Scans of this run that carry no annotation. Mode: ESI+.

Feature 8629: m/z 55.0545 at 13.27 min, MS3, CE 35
# ++++ (over 60%)
52.719

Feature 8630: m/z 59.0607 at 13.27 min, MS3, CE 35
# ++++ (over 60%)
51.814,52.991,54.783

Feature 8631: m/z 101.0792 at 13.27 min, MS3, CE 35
# ++++ (over 60%)
51.160,52.777,54.581,58.102,58.570,65.297,70.396,71.706,74.313,77.068,77.672,83.118,92.131,97.585
# +++ (25 to 60%)
61.005,62.655,76.188,79.643,85.105,87.139

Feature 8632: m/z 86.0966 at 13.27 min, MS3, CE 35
# ++++ (over 60%)
52.329,52.691,54.281,55.301,55.777,55.979,57.945,60.096,62.033,62.519,62.777,63.982,68.703,74.990,75.426,82.169

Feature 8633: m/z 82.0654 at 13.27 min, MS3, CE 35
# ++++ (over 60%)
55.055
# +++ (25 to 60%)
79.604

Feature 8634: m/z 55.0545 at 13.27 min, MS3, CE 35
# ++++ (over 60%)
50.082,50.218

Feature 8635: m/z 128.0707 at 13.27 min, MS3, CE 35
# ++++ (over 60%)
57.457,85.477

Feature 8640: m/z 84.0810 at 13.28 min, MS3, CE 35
# ++++ (over 60%)
84.081
# +++ (25 to 60%)
56.050
# ++ (5 to 25%)
55.055,82.066
# + (up to 5%)
67.054

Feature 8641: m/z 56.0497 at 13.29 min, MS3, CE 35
# ++++ (over 60%)
50.640

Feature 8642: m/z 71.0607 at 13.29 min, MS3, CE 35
# ++++ (over 60%)
56.037,71.061
# +++ (25 to 60%)
55.030

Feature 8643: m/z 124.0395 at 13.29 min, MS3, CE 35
# ++++ (over 60%)
124.040
# +++ (25 to 60%)
78.034,80.050
# ++ (5 to 25%)
74.774,83.061,96.046

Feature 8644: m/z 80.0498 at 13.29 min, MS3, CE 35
# ++++ (over 60%)
80.050
# ++ (5 to 25%)
53.039
# + (up to 5%)
50.833

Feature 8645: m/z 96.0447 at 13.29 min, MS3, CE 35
# ++++ (over 60%)
96.044
# ++ (5 to 25%)
68.050,78.034

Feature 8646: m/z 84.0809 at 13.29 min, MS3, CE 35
# ++++ (over 60%)
50.643,51.305,52.388,53.063,53.901,53.968,54.106,54.515,57.928,63.226,65.367,68.121,68.944,72.004,77.401

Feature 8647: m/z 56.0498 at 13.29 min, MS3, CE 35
# ++++ (over 60%)
55.707,55.813

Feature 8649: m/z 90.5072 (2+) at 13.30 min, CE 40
# ++++ (over 60%)
57.935,72.081,115.964
# +++ (25 to 60%)
97.010,116.972,133.975
# ++ (5 to 25%)
56.965,78.983,97.797,103.397,146.475,178.283

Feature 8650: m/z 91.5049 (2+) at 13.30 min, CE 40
# ++++ (over 60%)
59.931,117.960,178.277
# +++ (25 to 60%)
64.098,65.039,67.699,86.700,121.107

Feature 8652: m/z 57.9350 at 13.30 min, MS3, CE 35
# ++++ (over 60%)
50.331,50.667,51.396,52.220,55.084,55.509

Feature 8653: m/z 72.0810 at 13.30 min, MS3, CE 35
# ++++ (over 60%)
50.056,53.260,61.507

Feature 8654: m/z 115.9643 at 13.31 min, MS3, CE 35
# ++++ (over 60%)
51.716,54.550,55.436,59.283,60.290,60.676,61.202,63.675,66.039,74.939,75.201,79.139,82.445,87.419,87.918,88.711,90.753,96.889,98.931,105.584,109.204

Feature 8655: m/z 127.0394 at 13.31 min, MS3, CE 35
# ++++ (over 60%)
127.040
# ++ (5 to 25%)
73.314,75.865,81.078,82.115,100.522

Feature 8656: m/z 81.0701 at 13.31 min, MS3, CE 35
# ++++ (over 60%)
51.329,52.201,52.955,53.040,53.195,54.271,55.275,56.360,56.701,57.991,64.931,65.315,67.017,68.956,70.003,70.888,73.344

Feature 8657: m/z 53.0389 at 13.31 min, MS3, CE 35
# ++++ (over 60%)
51.023

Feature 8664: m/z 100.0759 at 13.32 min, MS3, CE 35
# ++++ (over 60%)
100.076
# +++ (25 to 60%)
56.050
# ++ (5 to 25%)
51.804,54.436,54.456,55.054,91.851

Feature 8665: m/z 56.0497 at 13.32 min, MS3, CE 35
# ++++ (over 60%)
56.050
# +++ (25 to 60%)
50.228

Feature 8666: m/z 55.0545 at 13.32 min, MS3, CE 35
# ++++ (over 60%)
52.176,53.349

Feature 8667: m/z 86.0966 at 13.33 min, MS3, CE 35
# ++++ (over 60%)
86.097
# +++ (25 to 60%)
51.301,51.499,55.517,60.190,60.538,60.995,66.016,67.819,68.732,71.625,73.194,74.720,75.175,77.012,78.174,80.335,82.804,83.521

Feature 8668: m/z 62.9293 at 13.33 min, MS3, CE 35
# ++++ (over 60%)
62.929
# +++ (25 to 60%)
52.359

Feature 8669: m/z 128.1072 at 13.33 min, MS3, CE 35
# ++++ (over 60%)
55.348,65.796,69.341,75.996,77.700,77.711,116.341

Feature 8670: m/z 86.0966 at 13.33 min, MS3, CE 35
# ++++ (over 60%)
50.081,73.657

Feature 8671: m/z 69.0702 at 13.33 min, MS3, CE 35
# ++++ (over 60%)
52.890

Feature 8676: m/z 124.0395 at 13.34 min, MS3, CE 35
# ++++ (over 60%)
124.040
# +++ (25 to 60%)
78.034,80.050
# ++ (5 to 25%)
63.873,95.634,96.044,107.060

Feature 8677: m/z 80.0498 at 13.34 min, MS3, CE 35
# ++++ (over 60%)
80.050
# ++ (5 to 25%)
53.039
# + (up to 5%)
55.413,71.082,74.186

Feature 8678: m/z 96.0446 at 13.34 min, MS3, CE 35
# ++++ (over 60%)
96.045
# ++ (5 to 25%)
52.975,55.369,70.823,78.034

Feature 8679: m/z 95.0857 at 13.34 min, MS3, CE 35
# ++++ (over 60%)
51.006,51.406,53.791,53.870,56.377,59.426,64.478,66.422,66.928,70.080,73.296,76.787,80.751,82.321,85.588,88.137,92.667,93.271

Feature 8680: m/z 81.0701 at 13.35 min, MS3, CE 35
# ++++ (over 60%)
50.944,53.039,53.730,53.822,59.990,62.534,63.679,65.508,66.201,67.651,69.389,70.331,71.470,72.337,74.616,77.366,81.071

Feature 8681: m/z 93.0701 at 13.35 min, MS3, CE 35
# ++++ (over 60%)
66.242,77.039

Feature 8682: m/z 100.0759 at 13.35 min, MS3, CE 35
# ++++ (over 60%)
100.076
# +++ (25 to 60%)
56.050
# ++ (5 to 25%)
54.599

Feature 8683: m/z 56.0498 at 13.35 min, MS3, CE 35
# ++++ (over 60%)
56.050
# +++ (25 to 60%)
50.806,50.959,51.926,52.653,54.199

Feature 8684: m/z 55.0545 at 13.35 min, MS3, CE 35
# ++++ (over 60%)
54.559

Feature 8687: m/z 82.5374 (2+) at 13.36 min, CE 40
# ++++ (over 60%)
50.872,53.994,63.921,67.042,117.857,122.815,130.848

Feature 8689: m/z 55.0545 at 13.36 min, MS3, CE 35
# ++++ (over 60%)
50.557,50.734,51.138,52.271,52.952,52.982,53.497

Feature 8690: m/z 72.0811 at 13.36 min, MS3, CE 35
# ++++ (over 60%)
72.081
# +++ (25 to 60%)
55.055,57.058
# ++ (5 to 25%)
51.282,56.049,67.759

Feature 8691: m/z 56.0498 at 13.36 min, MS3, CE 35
# ++++ (over 60%)
50.032,50.356,50.802,50.919,51.416,53.140,53.542

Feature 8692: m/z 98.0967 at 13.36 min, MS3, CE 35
# ++++ (over 60%)
98.097
# +++ (25 to 60%)
70.065
# ++ (5 to 25%)
50.080,56.050,70.944

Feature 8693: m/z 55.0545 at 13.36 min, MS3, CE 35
# ++++ (over 60%)
50.761,51.340,51.660

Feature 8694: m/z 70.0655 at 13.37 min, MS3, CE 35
# ++++ (over 60%)
51.614,53.515,54.242,57.507,58.539,61.346,61.535,62.148,62.201,65.386

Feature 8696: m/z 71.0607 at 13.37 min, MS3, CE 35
# ++++ (over 60%)
71.061
# +++ (25 to 60%)
56.038,59.638

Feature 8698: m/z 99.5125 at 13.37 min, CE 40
# ++++ (over 60%)
97.909

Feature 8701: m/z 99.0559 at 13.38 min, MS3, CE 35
# ++++ (over 60%)
50.001,50.704,51.938,51.946,54.277,57.891,60.969,66.552,67.511,69.208,69.617,71.023,71.652,73.310,74.655,74.712,74.802,79.917,82.559,85.943,90.886,92.185,93.506,94.997

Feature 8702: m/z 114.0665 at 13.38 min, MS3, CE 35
# ++++ (over 60%)
56.513,57.134,61.293,66.025,66.131,66.213,69.785,71.749,72.389,72.795,74.003,74.730,79.879,95.008

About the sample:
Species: Homo sapiens
Acquired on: Thermo Fusion Tribrid Orbitrap
Extract: 80% methanol with 0.1% formic acid
Material: feces
Sample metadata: treatment: defined diet; chromatography: Reversed phase; BEH C18 column (2.1 × 100 mm, 1.7 µm particle size; )
Title: Global profiling for human feces
